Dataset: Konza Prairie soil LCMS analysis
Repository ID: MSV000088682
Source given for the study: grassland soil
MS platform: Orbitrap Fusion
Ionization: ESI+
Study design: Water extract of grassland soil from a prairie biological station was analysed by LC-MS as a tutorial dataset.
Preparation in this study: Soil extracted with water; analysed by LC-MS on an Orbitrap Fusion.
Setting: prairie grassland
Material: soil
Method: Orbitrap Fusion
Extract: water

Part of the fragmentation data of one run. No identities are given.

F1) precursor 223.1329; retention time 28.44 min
[148.9835,100]
[163.0153,47]
[134.9909,44]
[120.9848,42]
[106.9690,38]
[119.0668,38]
[208.9560,31]
[108.9875,23]
[190.9109,22]
[93.1199,22]
[94.9738,21]
[159.0448,20]
[177.0064,19]
[132.9634,17]

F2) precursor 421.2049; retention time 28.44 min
[118.9947,100]
[120.0501,52]
[284.0319,20]
[266.1133,12]
[137.0115,10]
[283.0686,9]
[128.9812,9]
[265.0303,8]
[80.9691,7]
[138.0517,5]
[357.0912,5]
[146.9947,4]
[85.0076,4]
[229.9617,4]

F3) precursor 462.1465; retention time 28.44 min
[358.9133,100]
[340.9508,40]
[148.9915,20]
[90.8856,17]
[166.9893,13]
[224.9433,12]
[72.9520,10]
[324.9485,9]
[373.3185,5]
[429.0378,5]
[100.0986,4]
[358.0306,4]
[365.1548,4]
[130.0938,3]

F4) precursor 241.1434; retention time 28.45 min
[135.1015,100]
[136.9673,94]
[177.0801,93]
[121.0115,86]
[98.9607,83]
[138.9353,75]
[163.0429,68]
[159.0091,65]
[107.0087,65]
[123.0754,62]
[119.0764,61]
[195.0895,56]
[95.0026,47]
[93.0478,43]

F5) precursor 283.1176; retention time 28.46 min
[119.0716,100]
[99.0142,14]
[109.0005,14]
[82.9877,13]
[68.9100,12]
[121.0657,11]
[97.0672,11]
[164.9352,10]
[80.9876,10]
[137.0249,10]
[107.0341,10]
[265.1064,9]
[183.1846,9]
[218.9724,9]

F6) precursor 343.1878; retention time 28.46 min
[98.9022,100]
[142.9186,91]
[83.0906,41]
[124.9992,38]
[100.9799,23]
[325.1074,20]
[297.0037,16]
[199.0706,15]
[243.0268,13]
[104.9801,12]
[135.0252,12]
[174.9164,12]
[279.1197,11]
[123.0088,9]

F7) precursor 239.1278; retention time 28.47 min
[192.9965,100]
[135.0556,95]
[174.9729,65]
[147.0150,32]
[123.1249,28]
[139.0120,27]
[109.0564,26]
[133.1501,25]
[150.9601,24]
[120.9904,22]
[119.0211,17]
[107.0122,16]
[207.0507,16]
[136.9845,15]

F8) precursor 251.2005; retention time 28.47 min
[95.0587,100]
[80.9815,77]
[104.9393,63]
[218.9912,55]
[109.0443,51]
[191.0264,41]
[107.0634,36]
[233.0436,32]
[135.0900,32]
[92.9610,29]
[159.0703,28]
[120.9143,28]
[200.9551,26]
[148.9999,26]

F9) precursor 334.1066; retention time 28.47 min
[112.9902,100]
[274.9788,96]
[134.8778,83]
[59.9499,35]
[302.0815,27]
[161.0294,23]
[157.9925,23]
[142.9784,23]
[255.1708,21]
[116.9650,19]
[145.0474,18]
[203.0516,16]
[247.0719,13]
[290.1530,13]

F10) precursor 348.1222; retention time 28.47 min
[289.0427,100]
[212.9729,80]
[143.9832,77]
[181.0041,74]
[196.9737,65]
[136.0175,51]
[172.0266,27]
[152.9237,26]
[140.0255,23]
[164.9597,22]
[270.9874,21]
[111.9903,20]
[316.1292,19]
[182.9990,19]

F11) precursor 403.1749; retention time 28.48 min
[118.9809,100]
[128.9767,11]
[403.1720,11]
[185.0866,7]
[92.9939,5]
[265.1240,5]
[136.9182,5]
[156.8927,4]
[114.0973,4]
[111.0608,4]
[314.9375,4]
[82.8767,4]
[68.8913,3]

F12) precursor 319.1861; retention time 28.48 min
[123.0700,100]
[124.9852,55]
[82.9567,53]
[83.9851,53]
[122.0906,49]
[107.0018,37]
[85.9410,22]
[114.9384,18]
[287.1139,17]
[81.0503,16]
[112.1444,14]
[84.9985,11]
[68.9459,11]
[109.0042,11]

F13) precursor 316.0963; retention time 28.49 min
[168.9188,100]
[212.9917,77]
[197.9998,73]
[256.9829,53]
[184.0240,28]
[194.9384,25]
[139.9524,24]
[153.9333,20]
[138.8672,19]
[59.9160,15]
[116.0647,15]
[182.9337,14]
[167.0238,12]
[272.0433,9]

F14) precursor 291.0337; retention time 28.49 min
[289.0194,100]
[270.9440,36]
[251.0345,3]

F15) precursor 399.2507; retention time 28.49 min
[198.9198,100]
[82.9282,53]
[100.9400,45]
[142.9428,41]
[54.9124,33]
[124.9021,24]
[98.9828,20]
[299.2346,18]
[190.8318,17]
[367.1035,14]
[296.2049,14]
[246.9919,11]
[381.1460,10]
[233.2655,10]

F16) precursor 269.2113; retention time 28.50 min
[123.0258,100]
[132.9950,95]
[84.9976,75]
[80.9650,68]
[95.0432,66]
[148.9942,61]
[113.0607,57]
[107.0557,57]
[121.0612,56]
[97.1009,50]
[134.9867,47]
[137.0399,47]
[83.0454,44]
[66.9806,43]

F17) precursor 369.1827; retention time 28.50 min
[313.0605,100]
[327.0549,48]
[256.9568,43]
[174.9391,25]
[227.0576,23]
[56.9223,14]
[337.1444,12]
[306.1907,6]
[265.1704,6]
[233.0298,6]
[219.0171,6]
[180.0039,6]
[187.0875,5]
[230.0331,5]

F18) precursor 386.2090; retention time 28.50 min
[313.0543,100]
[82.8935,22]
[256.9881,16]
[174.9941,4]
[327.0701,4]
[369.0411,3]
[227.0188,3]

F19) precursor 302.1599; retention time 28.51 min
[122.9431,100]
[83.0424,57]
[109.0945,26]
[106.9690,24]
[81.1122,23]
[270.0805,20]
[125.1570,20]
[224.0750,20]
[242.0556,18]
[231.0324,17]
[256.1659,15]
[249.2258,15]
[199.0571,15]
[97.0420,15]

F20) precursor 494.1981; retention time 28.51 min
[137.9034,100]
[148.0402,93]
[301.1739,58]
[126.0589,46]
[143.9281,26]
[167.9675,23]
[115.9186,16]
[186.0623,16]
[102.0060,16]
[236.9999,13]
[223.2295,12]
[84.0406,11]
[195.0570,10]
[258.0959,10]

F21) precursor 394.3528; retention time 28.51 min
[88.8936,100]
[133.0485,52]
[56.9456,31]
[195.0830,18]
[70.9597,18]
[362.1147,12]
[151.1378,11]
[68.9288,10]
[177.1089,10]
[107.0810,8]
[86.9668,8]
[330.2467,6]
[376.2449,6]
[150.0087,6]

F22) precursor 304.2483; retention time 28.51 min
[111.0283,100]
[69.0269,82]
[81.0006,60]
[95.1011,56]
[109.0681,48]
[135.0163,42]
[121.0619,40]
[97.0645,29]
[123.0633,28]
[82.9930,27]
[66.9176,23]
[93.0521,21]
[84.9456,19]
[98.8968,19]

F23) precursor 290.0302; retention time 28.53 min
[288.0504,100]
[270.0682,36]

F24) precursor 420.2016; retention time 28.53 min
[118.9041,100]
[283.0073,15]
[347.0174,13]
[265.1094,12]
[136.8321,8]
[129.0226,6]
[80.9548,6]
[274.9212,4]
[111.0166,4]
[331.1271,3]
[147.0248,3]
[82.9718,3]

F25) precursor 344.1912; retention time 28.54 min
[327.0885,100]
[98.8889,69]
[142.8826,33]
[241.0730,30]
[237.0035,29]
[101.9575,28]
[123.0907,27]
[150.8828,26]
[326.0498,25]
[309.0133,24]
[312.1317,23]
[101.0979,23]
[82.9534,22]
[125.0168,21]

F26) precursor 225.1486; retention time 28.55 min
[207.0231,100]
[122.9725,85]
[147.0586,77]
[82.9383,70]
[179.0267,67]
[95.0558,66]
[151.0522,65]
[118.9902,56]
[161.0970,54]
[109.0799,44]
[81.0879,43]
[106.9766,43]
[164.9828,41]
[148.9873,38]

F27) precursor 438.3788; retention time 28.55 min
[88.9295,100]
[133.0397,75]
[276.0625,25]
[258.0906,20]
[239.1575,19]
[84.8958,17]
[195.1445,12]
[367.3295,10]
[329.2728,10]
[406.1275,8]
[113.1099,7]
[101.0089,6]
[198.1387,6]
[394.1576,5]

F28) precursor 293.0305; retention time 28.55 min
[290.9608,100]
[273.0248,32]
[260.9858,11]
[148.9662,8]
[80.9554,5]
[95.0455,4]
[252.9307,4]
[173.0684,4]
[145.0167,4]
[108.9733,4]
[163.0421,4]
[233.0467,3]
[106.9589,3]
[151.1365,3]

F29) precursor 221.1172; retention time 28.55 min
[207.0685,100]
[188.9051,80]
[161.0514,66]
[132.9633,49]
[147.0382,45]
[104.9876,45]
[203.0144,43]
[118.9955,42]
[178.9205,31]
[121.0584,31]
[157.0371,29]
[193.1416,25]
[95.0399,23]
[109.0870,19]

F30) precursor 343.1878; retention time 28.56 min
[98.8808,100]
[142.8566,72]
[82.9673,52]
[54.9021,49]
[124.9085,44]
[101.0644,29]
[104.9877,17]
[199.0553,16]
[162.9926,15]
[89.0601,14]
[187.0475,12]
[311.1292,10]
[243.0716,9]
[95.0028,8]

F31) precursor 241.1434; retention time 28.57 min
[138.9426,100]
[99.0656,50]
[123.0624,49]
[120.9765,47]
[195.0822,47]
[163.0273,39]
[135.0164,37]
[181.0672,35]
[101.0591,35]
[111.0089,34]
[125.0361,33]
[177.0333,32]
[107.0131,31]
[108.9901,31]

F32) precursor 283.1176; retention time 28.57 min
[118.9448,100]
[251.0129,23]
[108.9546,19]
[219.1510,13]
[94.9728,12]
[137.0833,11]
[80.9478,11]
[68.9368,11]
[97.0604,11]
[93.0512,10]
[134.9913,10]
[120.9856,9]
[107.0374,9]
[99.0134,9]

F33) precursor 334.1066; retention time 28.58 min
[275.0160,100]
[112.9576,85]
[134.9666,73]
[59.9535,44]
[142.9688,30]
[247.0421,24]
[161.0368,23]
[157.8917,22]
[117.0730,18]
[256.9323,18]
[276.0600,16]
[255.1915,14]
[302.0826,12]
[214.0786,12]

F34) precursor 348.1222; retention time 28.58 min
[143.9824,100]
[288.9771,99]
[197.0592,85]
[212.9297,84]
[180.9269,77]
[135.9431,46]
[172.0125,26]
[112.0763,25]
[316.1113,25]
[152.8902,22]
[59.9590,20]
[271.0031,18]
[272.1241,15]
[140.0332,15]

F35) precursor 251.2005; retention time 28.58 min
[95.0398,100]
[219.0527,80]
[105.0284,63]
[109.0913,48]
[190.9067,41]
[107.0294,40]
[121.0167,36]
[173.0386,34]
[149.1419,34]
[132.9449,31]
[163.0083,30]
[188.0395,30]
[135.1397,28]
[92.9660,28]

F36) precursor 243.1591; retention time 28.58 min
[147.0594,100]
[122.9830,88]
[179.0508,86]
[82.9580,84]
[95.0381,62]
[225.0700,61]
[107.0328,50]
[109.0121,46]
[161.0293,46]
[81.0849,40]
[141.0789,40]
[135.0336,40]
[84.9149,32]
[125.0338,32]

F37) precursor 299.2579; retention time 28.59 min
[268.3352,100]
[95.0151,74]
[83.0101,66]
[81.0334,65]
[68.9514,58]
[84.9729,54]
[70.8821,48]
[96.9729,46]
[109.1346,42]
[123.1008,37]
[106.9609,36]
[121.0114,31]
[147.0422,30]
[118.8797,30]

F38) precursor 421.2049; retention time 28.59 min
[118.9246,100]
[119.9531,53]
[348.1009,31]
[283.0321,13]
[266.1686,13]
[284.0147,12]
[275.9644,12]
[80.9588,11]
[332.0364,11]
[265.1460,10]
[330.1540,8]
[110.9696,8]
[347.0740,8]
[129.0062,8]

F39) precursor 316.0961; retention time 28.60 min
[168.9945,100]
[198.0209,88]
[213.0304,82]
[256.9758,58]
[194.9121,29]
[153.9392,25]
[140.0671,25]
[183.9641,23]
[183.0605,18]
[139.0593,18]
[116.0539,14]
[167.0222,13]
[124.9933,8]
[242.1113,8]

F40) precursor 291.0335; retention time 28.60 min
[288.9864,100]
[271.0044,34]

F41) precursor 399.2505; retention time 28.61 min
[199.0894,100]
[399.2449,91]
[83.0234,67]
[101.0443,41]
[142.9190,41]
[54.8936,30]
[99.0257,24]
[296.2398,17]
[321.0916,17]
[299.2218,17]
[124.9931,15]
[339.1747,13]
[58.9174,12]
[349.4106,12]

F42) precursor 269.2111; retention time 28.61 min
[133.0042,100]
[94.9310,94]
[84.9990,92]
[96.9388,76]
[80.9797,76]
[123.0147,74]
[108.9519,69]
[149.0175,68]
[83.0090,57]
[155.0046,54]
[66.9260,53]
[153.0095,50]
[107.0346,50]
[222.9910,44]

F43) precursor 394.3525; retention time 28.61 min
[88.9544,100]
[132.9347,63]
[71.0314,30]
[56.9215,26]
[194.9514,23]
[84.8890,18]
[151.1575,14]
[107.1002,13]
[177.0567,11]
[362.1403,9]
[86.9078,7]
[148.9943,7]
[120.9890,7]
[68.9511,7]

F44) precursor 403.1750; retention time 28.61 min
[118.9543,100]
[128.9728,18]
[185.1006,8]
[275.0540,6]
[136.9237,6]
[229.0334,6]
[347.0349,5]
[156.8731,5]
[138.9857,4]
[339.1165,4]
[174.9297,4]
[111.1491,4]
[114.0364,3]
[85.0545,3]

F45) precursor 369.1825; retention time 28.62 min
[327.0269,100]
[83.0638,69]
[313.1494,66]
[336.9139,42]
[256.9124,31]
[175.0269,24]
[305.1915,18]
[351.2297,18]
[287.0979,16]
[183.0642,13]
[147.1329,13]
[352.2683,12]
[307.0977,11]
[263.0253,11]

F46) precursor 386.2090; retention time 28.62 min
[313.0244,100]
[327.0837,13]
[82.9279,12]
[256.9887,12]
[99.9225,7]
[73.9435,5]
[369.1294,4]
[175.0361,4]
[337.0360,3]
[209.0569,3]
[354.2711,3]
[149.0384,3]
[368.1053,3]
[227.1275,3]

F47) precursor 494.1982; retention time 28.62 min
[147.9902,100]
[138.0444,82]
[168.0327,39]
[143.9623,36]
[301.0491,31]
[125.9144,28]
[297.0982,16]
[116.0535,15]
[205.1890,13]
[186.1021,12]
[129.8919,11]
[373.1010,10]
[291.1299,10]
[102.0237,10]

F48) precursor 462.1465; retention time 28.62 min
[358.8808,100]
[340.9787,50]
[148.9079,27]
[90.9430,15]
[324.9383,15]
[166.9155,11]
[361.8499,8]
[72.9921,8]
[225.0167,7]
[342.9029,7]
[165.0457,4]
[100.0766,4]
[429.3068,4]
[223.0034,4]

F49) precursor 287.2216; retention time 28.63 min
[135.0409,100]
[95.0366,96]
[96.9886,84]
[68.9282,77]
[83.0058,75]
[228.8670,74]
[223.0127,74]
[120.9715,71]
[111.0721,67]
[227.0399,56]
[269.1344,43]
[80.9495,43]
[56.9443,40]
[183.0312,40]

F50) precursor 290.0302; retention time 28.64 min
[288.0792,100]
[270.0844,34]
[250.0378,3]

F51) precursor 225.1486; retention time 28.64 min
[147.0756,100]
[95.0745,92]
[179.0381,79]
[123.0109,69]
[82.8942,64]
[107.0265,63]
[109.0527,63]
[207.0516,53]
[135.0047,50]
[151.0514,42]
[121.0867,42]
[165.0468,41]
[161.0595,39]
[54.8934,39]

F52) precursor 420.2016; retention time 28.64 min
[118.9494,100]
[347.0457,35]
[275.0044,14]
[283.1053,14]
[265.0981,11]
[331.0623,8]
[136.9527,7]
[329.0664,7]
[128.9577,6]
[82.9360,5]
[228.9575,4]
[111.0446,4]
[403.1857,4]

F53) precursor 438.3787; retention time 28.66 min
[88.9963,100]
[133.1358,55]
[70.9414,21]
[239.0802,18]
[84.9481,17]
[276.1295,13]
[177.1060,11]
[106.9225,9]
[116.9923,8]
[257.9851,8]
[317.1204,7]
[194.9512,7]
[97.0498,6]
[198.0572,6]

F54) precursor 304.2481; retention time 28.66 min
[111.0854,100]
[68.9817,80]
[94.9650,77]
[80.9878,69]
[120.9887,60]
[109.1261,56]
[135.0101,51]
[93.0079,29]
[148.8892,29]
[96.9959,28]
[83.0362,27]
[132.9792,27]
[139.0199,27]
[84.9694,26]

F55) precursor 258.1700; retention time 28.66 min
[181.0199,100]
[87.0386,47]
[154.9211,28]
[135.0159,23]
[68.9528,17]
[177.0630,15]
[153.0075,14]
[110.9473,14]
[109.0431,13]
[136.9900,12]
[80.9519,9]
[127.0078,9]
[107.0880,8]
[159.0750,8]

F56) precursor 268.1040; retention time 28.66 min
[135.9572,100]
[151.9259,88]
[236.0748,10]
[204.0867,6]
[208.0029,6]
[250.1140,5]
[222.0861,5]
[81.0948,4]
[153.0107,4]
[253.9785,3]

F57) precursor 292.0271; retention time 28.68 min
[289.9985,100]
[272.0005,33]

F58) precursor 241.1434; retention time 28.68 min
[139.0645,100]
[125.0157,39]
[100.9822,38]
[195.0237,38]
[109.1047,37]
[98.9530,35]
[107.0159,34]
[123.0340,34]
[121.1026,33]
[135.0209,29]
[110.9788,27]
[162.9767,27]
[176.9687,25]
[181.0964,22]

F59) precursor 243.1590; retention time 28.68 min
[147.0344,100]
[122.9983,78]
[82.9727,73]
[179.0396,72]
[161.0654,54]
[225.0912,49]
[109.0357,48]
[95.0887,44]
[107.0499,42]
[135.1138,37]
[141.0255,36]
[81.0395,32]
[207.1279,30]
[150.9983,29]

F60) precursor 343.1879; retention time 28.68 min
[163.0007,100]
[98.9429,83]
[240.1503,66]
[56.9958,62]
[142.9716,51]
[105.0199,50]
[83.0750,45]
[325.0515,43]
[54.9337,39]
[109.0142,39]
[111.0505,37]
[101.0740,36]
[132.9736,34]
[138.8820,33]

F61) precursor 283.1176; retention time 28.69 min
[119.0075,100]
[250.9451,16]
[109.0935,16]
[80.9901,15]
[136.9961,15]
[92.9580,13]
[149.0634,13]
[219.0151,12]
[68.9527,12]
[247.2371,10]
[83.0694,9]
[94.9730,9]
[223.0164,9]
[97.1063,9]

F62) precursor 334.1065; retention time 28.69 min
[274.9756,100]
[113.0064,75]
[134.9791,68]
[157.9562,30]
[256.9005,20]
[116.9909,18]
[161.0438,17]
[142.9233,17]
[260.0239,16]
[247.0184,14]
[276.1248,14]
[183.0855,13]
[302.0748,13]
[138.9040,10]

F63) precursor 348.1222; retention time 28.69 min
[288.9998,100]
[181.0489,89]
[212.9478,82]
[196.9796,71]
[144.1214,66]
[135.9082,44]
[153.0334,28]
[172.0335,26]
[271.0204,22]
[60.0382,21]
[271.9600,19]
[139.9735,19]
[316.0527,18]
[197.9711,15]

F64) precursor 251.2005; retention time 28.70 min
[95.0659,100]
[80.9695,62]
[105.0548,57]
[109.0337,43]
[140.9940,41]
[219.0254,40]
[191.0810,36]
[132.8871,36]
[66.9302,32]
[233.1339,30]
[68.9504,26]
[121.0790,24]
[123.1223,24]
[107.0819,24]

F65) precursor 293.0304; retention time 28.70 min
[290.9704,100]
[272.8967,30]
[261.0157,10]
[148.9741,6]
[81.0571,4]
[95.0320,4]
[107.0089,4]
[275.0698,3]
[109.0509,3]
[159.0814,3]
[163.1177,3]
[229.0784,3]

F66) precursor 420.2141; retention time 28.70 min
[118.9330,100]
[347.1112,30]
[283.0557,16]
[265.0421,14]
[275.0219,11]
[331.0205,8]
[128.9018,8]
[136.9342,7]
[329.0802,5]
[80.9798,5]
[111.0392,4]
[68.9013,4]
[82.9976,4]
[171.0534,4]

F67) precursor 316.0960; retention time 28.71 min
[168.9661,100]
[198.0130,86]
[213.0458,73]
[256.9842,60]
[194.9384,30]
[153.9032,25]
[183.9826,25]
[140.0775,23]
[139.0508,19]
[59.9026,13]
[242.1044,11]
[167.0140,11]
[182.9625,10]
[116.0751,9]

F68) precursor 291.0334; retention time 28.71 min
[289.0097,100]
[270.9539,33]

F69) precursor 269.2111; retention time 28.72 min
[56.9363,100]
[133.0387,82]
[94.9805,62]
[80.9589,61]
[84.9851,60]
[108.9948,52]
[123.0383,48]
[106.9673,46]
[149.0661,45]
[97.0216,41]
[121.1302,41]
[68.9324,37]
[135.0030,37]
[82.9583,35]

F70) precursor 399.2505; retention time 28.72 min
[198.9460,100]
[83.0003,79]
[101.0249,44]
[142.9804,41]
[99.0160,37]
[335.1542,27]
[296.3263,24]
[299.0686,18]
[331.1730,17]
[323.2504,17]
[113.0638,14]
[367.0079,14]
[349.1157,11]
[58.9652,11]

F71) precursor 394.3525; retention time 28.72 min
[88.9023,100]
[132.9995,66]
[56.9180,35]
[85.0141,28]
[195.1276,22]
[362.3239,16]
[106.9709,12]
[376.1473,9]
[98.9068,9]
[314.1464,9]
[227.1846,9]
[175.0555,8]
[213.0129,7]
[97.0530,6]

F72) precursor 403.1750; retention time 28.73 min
[119.0552,100]
[128.9935,14]
[136.9538,8]
[156.9996,8]
[343.1815,7]
[329.0776,6]
[138.9436,6]
[185.0422,5]
[275.1073,4]
[82.9988,4]
[385.1361,4]
[111.0311,3]

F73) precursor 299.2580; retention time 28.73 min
[94.9538,100]
[268.3195,98]
[69.0580,85]
[81.0389,77]
[83.0825,67]
[96.9687,57]
[267.0629,54]
[147.0589,52]
[71.0529,51]
[109.0853,47]
[133.0038,47]
[121.1588,46]
[56.9816,45]
[135.0548,41]

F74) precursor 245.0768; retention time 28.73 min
[124.9032,100]
[154.8931,75]
[162.9522,72]
[190.9659,65]
[166.8993,50]
[227.0041,40]
[100.0562,35]
[147.9541,34]
[178.9978,31]
[165.9213,24]
[150.9155,22]
[138.9636,21]
[120.0071,19]
[153.0255,13]

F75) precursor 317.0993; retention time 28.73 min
[170.0376,100]
[198.9920,90]
[214.0427,57]
[169.0015,53]
[258.0611,52]
[197.9634,40]
[185.0494,34]
[184.0026,34]
[213.0381,33]
[139.9126,33]
[195.9652,32]
[257.1501,27]
[154.9147,25]
[300.1408,23]

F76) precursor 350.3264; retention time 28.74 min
[88.9498,100]
[85.0641,42]
[318.1601,37]
[56.9070,30]
[151.0270,30]
[132.9618,19]
[97.0537,14]
[142.0127,11]
[201.0501,11]
[196.8515,11]
[182.9428,11]
[107.0759,11]
[332.0716,10]
[315.2554,9]

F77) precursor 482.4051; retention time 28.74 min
[88.9799,100]
[132.9306,66]
[70.9167,28]
[227.1756,25]
[84.8640,24]
[283.0149,19]
[211.1178,15]
[57.0479,15]
[324.3235,14]
[429.1706,13]
[194.9717,12]
[285.2770,11]
[299.2480,11]
[123.0702,10]

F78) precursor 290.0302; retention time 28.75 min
[288.0597,100]
[270.0905,35]
[250.0682,3]

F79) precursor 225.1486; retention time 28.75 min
[94.9681,100]
[146.9890,91]
[123.0449,75]
[134.9529,73]
[108.9988,67]
[178.9450,64]
[161.0693,62]
[206.9879,57]
[121.0846,52]
[149.0699,52]
[82.9483,51]
[150.9957,51]
[107.0524,50]
[164.9885,46]

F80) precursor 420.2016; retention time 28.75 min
[119.0283,100]
[347.1607,17]
[283.0587,14]
[264.9807,12]
[129.0101,8]
[136.9193,7]
[275.0139,6]
[111.0272,5]
[331.0374,4]
[81.0619,4]
[229.0375,3]
[171.1389,3]
[329.0185,3]

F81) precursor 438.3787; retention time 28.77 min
[88.9856,100]
[133.0103,51]
[56.9073,24]
[85.0191,11]
[258.0349,10]
[177.0357,10]
[71.0822,9]
[276.0851,8]
[239.1400,7]
[100.1079,6]
[406.2927,6]
[193.0773,6]
[374.7826,6]
[207.0872,6]

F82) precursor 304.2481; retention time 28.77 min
[111.0433,100]
[68.9059,79]
[80.9747,78]
[95.0041,72]
[121.0772,66]
[109.0241,58]
[134.9829,50]
[97.0221,38]
[123.0156,37]
[66.9146,33]
[139.0484,29]
[83.0209,28]
[84.9117,26]
[107.0232,24]

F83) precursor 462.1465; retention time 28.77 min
[358.7791,100]
[341.0052,48]
[148.9248,19]
[324.9806,13]
[91.0183,11]
[166.9217,9]
[72.9035,9]
[428.9696,7]
[342.9802,7]
[224.8622,5]
[162.8990,4]
[126.9556,4]
[430.3447,4]
[226.9416,4]

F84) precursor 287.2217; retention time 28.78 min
[68.9299,100]
[121.0446,89]
[95.0608,76]
[97.0595,71]
[108.9902,70]
[135.0698,67]
[81.0180,59]
[123.0731,56]
[82.9040,43]
[223.1084,41]
[177.1110,39]
[270.1673,36]
[107.0846,36]
[185.0892,35]

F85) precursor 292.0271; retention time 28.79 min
[290.0233,100]
[272.0187,34]
[252.0550,3]

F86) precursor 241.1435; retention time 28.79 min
[138.9353,100]
[125.0721,54]
[195.0303,49]
[136.9858,45]
[98.9352,44]
[123.0250,43]
[100.9818,40]
[107.0314,38]
[120.9465,37]
[177.0521,35]
[109.0806,34]
[135.1515,30]
[163.0195,27]
[159.0548,26]

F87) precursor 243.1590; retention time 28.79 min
[146.9489,100]
[123.0053,91]
[179.0632,87]
[94.9819,70]
[161.0873,64]
[82.9828,63]
[109.0408,48]
[106.9856,47]
[225.1280,42]
[135.0750,40]
[119.0076,39]
[151.0920,36]
[143.0674,32]
[207.0639,31]

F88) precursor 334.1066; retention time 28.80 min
[275.0062,100]
[135.0046,86]
[112.9468,85]
[142.9265,29]
[160.8977,29]
[116.9448,27]
[157.9832,24]
[246.9835,22]
[302.1325,20]
[256.9864,17]
[183.0112,14]
[213.0510,13]
[138.9892,11]
[255.2279,11]

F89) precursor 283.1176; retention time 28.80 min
[119.0214,100]
[283.1208,26]
[109.0152,17]
[264.9843,16]
[223.0647,16]
[219.0303,16]
[251.0637,15]
[121.1148,15]
[135.0382,15]
[94.9461,14]
[81.0055,14]
[205.1365,12]
[98.9059,12]
[82.9739,11]

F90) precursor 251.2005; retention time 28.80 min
[95.0386,100]
[104.9878,69]
[81.0800,63]
[109.0767,61]
[106.9642,57]
[219.0305,55]
[191.1211,47]
[66.9362,43]
[233.0125,42]
[149.0524,41]
[137.0204,36]
[82.9576,34]
[151.0617,33]
[92.9721,31]

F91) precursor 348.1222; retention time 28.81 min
[288.9581,100]
[212.9509,89]
[197.0000,84]
[180.9942,75]
[144.0539,58]
[135.9456,58]
[139.9458,27]
[152.9759,26]
[171.9491,24]
[111.9909,22]
[316.1798,19]
[272.0154,19]
[330.1824,19]
[270.9899,19]
